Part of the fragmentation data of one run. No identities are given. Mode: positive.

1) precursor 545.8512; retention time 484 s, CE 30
peak 81.5595 / 81
peak 97.6017 / 83
peak 175.6157 / 86
peak 177.8407 / 88
peak 198.9439 / 95
peak 255.9544 / 100

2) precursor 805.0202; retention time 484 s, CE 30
peak 86.0963 / 4
peak 184.0733 / 100
peak 185.0765 / 4

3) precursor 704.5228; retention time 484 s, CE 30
peak 184.0730 / 100
peak 233.2058 / 4
peak 271.1758 / 4
peak 399.7081 / 4

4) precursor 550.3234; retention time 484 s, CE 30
peak 152.3749 / 82
peak 240.5854 / 100
peak 283.5717 / 88
peak 460.1570 / 87

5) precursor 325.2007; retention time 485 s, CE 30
peak 64.2219 / 83
peak 65.5839 / 84
peak 68.7875 / 80
peak 87.8738 / 86
peak 168.8761 / 100
peak 297.3672 / 88

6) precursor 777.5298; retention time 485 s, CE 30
peak 86.0964 / 7
peak 124.9217 / 2
peak 146.9822 / 9
peak 184.0733 / 100
peak 227.9051 / 3
peak 432.8115 / 3
peak 524.3139 / 4
peak 605.4551 / 9
peak 705.3969 / 3
peak 729.4429 / 4

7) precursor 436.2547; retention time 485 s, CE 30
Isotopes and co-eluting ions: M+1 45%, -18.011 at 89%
peak 52.7907 / 82
peak 77.8088 / 93
peak 86.6233 / 95
peak 124.8794 / 92
peak 132.2132 / 98
peak 205.0120 / 100
peak 218.4813 / 91

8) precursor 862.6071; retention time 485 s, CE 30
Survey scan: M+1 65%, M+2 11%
peak 160.8124 / 2
peak 184.0001 / 2
peak 184.0732 / 100
peak 482.3018 / 2
peak 518.7101 / 2
peak 804.5502 / 4

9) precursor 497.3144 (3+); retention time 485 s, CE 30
peak 537.3210 / 98
peak 715.5413 / 100

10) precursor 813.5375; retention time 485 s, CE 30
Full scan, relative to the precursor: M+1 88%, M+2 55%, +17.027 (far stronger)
peak 86.0966 / 15
peak 184.0732 / 100
peak 313.2751 / 15
peak 480.4770 / 16
peak 524.3151 / 50
peak 597.4886 / 46

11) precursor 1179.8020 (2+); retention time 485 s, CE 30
peak 184.0730 / 100
peak 210.6345 / 4
peak 378.7393 / 4
peak 524.3149 / 11
peak 605.4564 / 20
peak 625.6888 / 5
peak 643.4749 / 9
peak 720.4554 / 4
peak 729.4453 / 7
peak 738.9338 / 4
peak 766.5436 / 9
peak 788.5178 / 16
peak 789.5146 / 6
peak 826.5388 / 8
peak 1447.8790 / 4

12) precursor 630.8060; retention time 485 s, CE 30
peak 67.8660 / 88
peak 108.6813 / 81
peak 140.8468 / 78
peak 179.4357 / 100

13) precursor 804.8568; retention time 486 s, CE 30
peak 86.0962 / 3
peak 184.0733 / 100
peak 185.0765 / 3

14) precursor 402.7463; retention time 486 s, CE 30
peak 51.1819 / 39
peak 56.5495 / 38
peak 57.6731 / 42
peak 82.8711 / 38
peak 88.7189 / 46
peak 223.5284 / 39
peak 304.8691 / 44
peak 341.1787 / 100

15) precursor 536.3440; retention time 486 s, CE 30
peak 83.4693 / 77
peak 242.3428 / 94
peak 256.4634 / 94
peak 271.2842 / 100
peak 378.0227 / 91

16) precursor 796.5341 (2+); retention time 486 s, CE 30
peak 184.0731 / 100
peak 185.0767 / 9
peak 271.8851 / 5
peak 328.2680 / 5
peak 524.3104 / 10
peak 605.4600 / 8
peak 606.4566 / 13
peak 643.4706 / 11
peak 644.4781 / 8
peak 729.4507 / 7
peak 733.0820 / 5
peak 788.5107 / 6
peak 789.5278 / 7
peak 827.5455 / 6

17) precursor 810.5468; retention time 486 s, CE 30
peak 184.0724 / 100
peak 193.2304 / 18
peak 296.8394 / 15
peak 535.0405 / 15
peak 685.6142 / 16

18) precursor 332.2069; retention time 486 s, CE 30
peak 54.5722 / 88
peak 101.6129 / 100
peak 109.4444 / 80
peak 136.9548 / 85
peak 179.0426 / 84

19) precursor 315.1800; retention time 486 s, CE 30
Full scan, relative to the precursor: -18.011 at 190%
peak 61.5497 / 93
peak 62.6201 / 94
peak 118.8908 / 89
peak 142.2423 / 100
peak 214.6792 / 100

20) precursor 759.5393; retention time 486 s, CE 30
peak 108.2171 / 100
peak 135.4830 / 87
peak 184.0737 / 98
peak 201.3875 / 100
peak 268.4741 / 83

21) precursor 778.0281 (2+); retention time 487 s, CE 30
peak 184.0731 / 100
peak 185.0760 / 2
peak 524.3119 / 4
peak 594.4576 / 6
peak 605.4534 / 7
peak 606.4579 / 3
peak 718.4556 / 3
peak 729.4484 / 4
peak 788.5162 / 5
peak 789.5214 / 3

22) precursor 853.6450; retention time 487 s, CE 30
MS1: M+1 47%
peak 144.1861 / 15
peak 146.9820 / 56
peak 184.0734 / 100
peak 670.4874 / 67
peak 794.4849 / 24

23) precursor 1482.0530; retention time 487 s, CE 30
peak 184.0730 / 100
peak 185.0769 / 14
peak 717.5312 / 4
peak 1314.1484 / 2

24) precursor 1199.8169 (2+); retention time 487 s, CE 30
peak 168.5002 / 21
peak 184.0729 / 100
peak 185.0772 / 21
peak 198.0903 / 23
peak 291.8955 / 19
peak 524.3129 / 28
peak 529.4230 / 19
peak 642.2858 / 23

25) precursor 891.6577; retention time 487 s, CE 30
peak 184.0749 / 100
peak 309.8088 / 81
peak 370.8423 / 89
peak 429.4329 / 90

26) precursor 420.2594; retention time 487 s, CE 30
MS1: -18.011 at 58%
peak 111.2334 / 89
peak 143.0125 / 84
peak 290.8540 / 100

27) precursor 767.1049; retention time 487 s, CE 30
peak 86.0963 / 3
peak 184.0733 / 100
peak 185.0765 / 4

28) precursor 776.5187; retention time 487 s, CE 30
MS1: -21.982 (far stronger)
peak 86.0961 / 30
peak 146.9817 / 82
peak 177.8808 / 7
peak 184.0733 / 47
peak 259.9071 / 6
peak 571.4743 / 23
peak 593.4535 / 100
peak 594.4592 / 9
peak 605.4475 / 8
peak 717.4465 / 34
peak 776.5230 / 20

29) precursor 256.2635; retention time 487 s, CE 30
peak 83.9030 / 17
peak 170.8191 / 18
peak 179.1237 / 20
peak 256.2630 / 100

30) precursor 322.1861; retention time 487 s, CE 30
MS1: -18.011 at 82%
peak 64.6478 / 96
peak 93.4584 / 92
peak 94.3442 / 90
peak 197.8810 / 100

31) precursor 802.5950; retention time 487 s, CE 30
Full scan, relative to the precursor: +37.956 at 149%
peak 86.0962 / 5
peak 146.9825 / 3
peak 184.0523 / 5
peak 184.0732 / 100

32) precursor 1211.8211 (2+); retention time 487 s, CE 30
peak 184.0744 / 100
peak 198.0843 / 45
peak 226.3440 / 47
peak 479.4019 / 44
peak 1433.4260 / 49
peak 2215.0034 / 51

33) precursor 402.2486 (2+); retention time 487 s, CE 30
peak 108.9091 / 74
peak 158.1705 / 81
peak 198.3730 / 68
peak 221.7540 / 69
peak 221.8328 / 67
peak 250.3908 / 75
peak 284.0497 / 72
peak 298.2133 / 86
peak 341.1791 / 88
peak 464.3142 / 100
peak 600.7295 / 70
peak 646.6627 / 81

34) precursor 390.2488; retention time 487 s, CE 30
peak 74.9057 / 15
peak 77.0977 / 15
peak 130.8576 / 14
peak 149.0232 / 100

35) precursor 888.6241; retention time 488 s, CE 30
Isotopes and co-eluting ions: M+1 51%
peak 109.9324 / 16
peak 184.0737 / 100
peak 321.6948 / 17
peak 380.1251 / 16
peak 503.5778 / 16
peak 541.1059 / 16
peak 661.3430 / 17

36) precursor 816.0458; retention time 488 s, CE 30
peak 86.0963 / 5
peak 146.9818 / 4
peak 184.0731 / 100
peak 632.4746 / 4

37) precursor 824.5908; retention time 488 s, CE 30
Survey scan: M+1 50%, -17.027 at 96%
peak 184.0731 / 100
peak 766.5441 / 5

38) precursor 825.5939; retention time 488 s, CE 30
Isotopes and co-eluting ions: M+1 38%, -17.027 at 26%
peak 146.9814 / 27
peak 184.0732 / 100
peak 185.0766 / 11
peak 337.2747 / 2
peak 621.4894 / 3
peak 643.4688 / 55
peak 767.4462 / 12

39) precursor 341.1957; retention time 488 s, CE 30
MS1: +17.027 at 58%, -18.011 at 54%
peak 57.0177 / 89
peak 66.0948 / 84
peak 180.4055 / 100

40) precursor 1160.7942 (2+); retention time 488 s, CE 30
peak 172.6908 / 14
peak 184.0734 / 100
peak 381.1744 / 14
peak 587.3795 / 13
peak 605.4603 / 19
peak 606.4492 / 16
peak 729.4444 / 27
peak 766.5382 / 18

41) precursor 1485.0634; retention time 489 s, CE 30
peak 184.0731 / 100
peak 185.0771 / 9
peak 186.8578 / 6
peak 439.3228 / 6
peak 711.0262 / 6

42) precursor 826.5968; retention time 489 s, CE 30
peak 146.9816 / 54
peak 184.0732 / 40
peak 185.0768 / 4
peak 337.2740 / 3
peak 621.4854 / 8
peak 643.3273 / 2
peak 643.4694 / 100
peak 644.4735 / 16
peak 767.4610 / 25
peak 768.4691 / 4

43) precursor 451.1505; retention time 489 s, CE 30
peak 108.9703 / 83
peak 139.9738 / 84
peak 270.8197 / 85
peak 286.2283 / 100
peak 299.1913 / 94

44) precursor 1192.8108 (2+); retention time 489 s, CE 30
peak 184.0732 / 100
peak 295.9302 / 17
peak 449.7712 / 18
peak 524.3057 / 24
peak 605.4591 / 25
peak 639.6759 / 17
peak 729.4451 / 19
peak 1081.1449 / 17

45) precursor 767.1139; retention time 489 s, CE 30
peak 86.0963 / 3
peak 184.0732 / 100
peak 185.0765 / 5

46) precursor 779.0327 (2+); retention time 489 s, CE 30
peak 184.0732 / 100
peak 185.0774 / 5
peak 595.4637 / 3

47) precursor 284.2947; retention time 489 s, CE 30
peak 58.7375 / 35
peak 64.6159 / 27
peak 76.4950 / 30
peak 90.0688 / 34
peak 284.2951 / 100

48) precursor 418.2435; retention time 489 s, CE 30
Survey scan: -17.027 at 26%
peak 52.2981 / 92
peak 58.3623 / 74
peak 66.8087 / 83
peak 102.3536 / 92
peak 111.4819 / 86
peak 243.8960 / 100
peak 342.9379 / 85

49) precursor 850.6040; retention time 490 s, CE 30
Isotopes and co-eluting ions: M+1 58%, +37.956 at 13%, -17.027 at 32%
peak 104.1148 / 3
peak 146.9839 / 2
peak 165.1223 / 2
peak 184.0731 / 100
peak 351.7375 / 3
peak 792.5572 / 5

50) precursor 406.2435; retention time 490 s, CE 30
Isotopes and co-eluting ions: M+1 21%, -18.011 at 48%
peak 54.1787 / 85
peak 77.7552 / 87
peak 79.9300 / 99
peak 83.3058 / 78
peak 89.4786 / 74
peak 90.1502 / 88
peak 103.4775 / 100
peak 160.8220 / 96
peak 371.2969 / 90

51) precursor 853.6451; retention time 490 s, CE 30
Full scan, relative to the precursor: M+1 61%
peak 99.0344 / 10
peak 146.9820 / 17
peak 170.0873 / 13
peak 184.0730 / 100
peak 226.9942 / 12
peak 293.8966 / 10
peak 357.2936 / 11
peak 394.0796 / 13

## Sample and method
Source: Caenorhabditis elegans
Instrument: Thermo Orbitrap ID-X Tribrid
Study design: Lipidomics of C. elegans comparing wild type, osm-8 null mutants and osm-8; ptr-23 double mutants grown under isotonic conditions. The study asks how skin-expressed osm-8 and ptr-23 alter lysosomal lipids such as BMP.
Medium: NGM plates with OP50, 51 mM NaCl
Method: positive mode lipidomics, C18
Genotype: wild type
Material: whole worms (day 1 adults)
Time: day 1 adult
Data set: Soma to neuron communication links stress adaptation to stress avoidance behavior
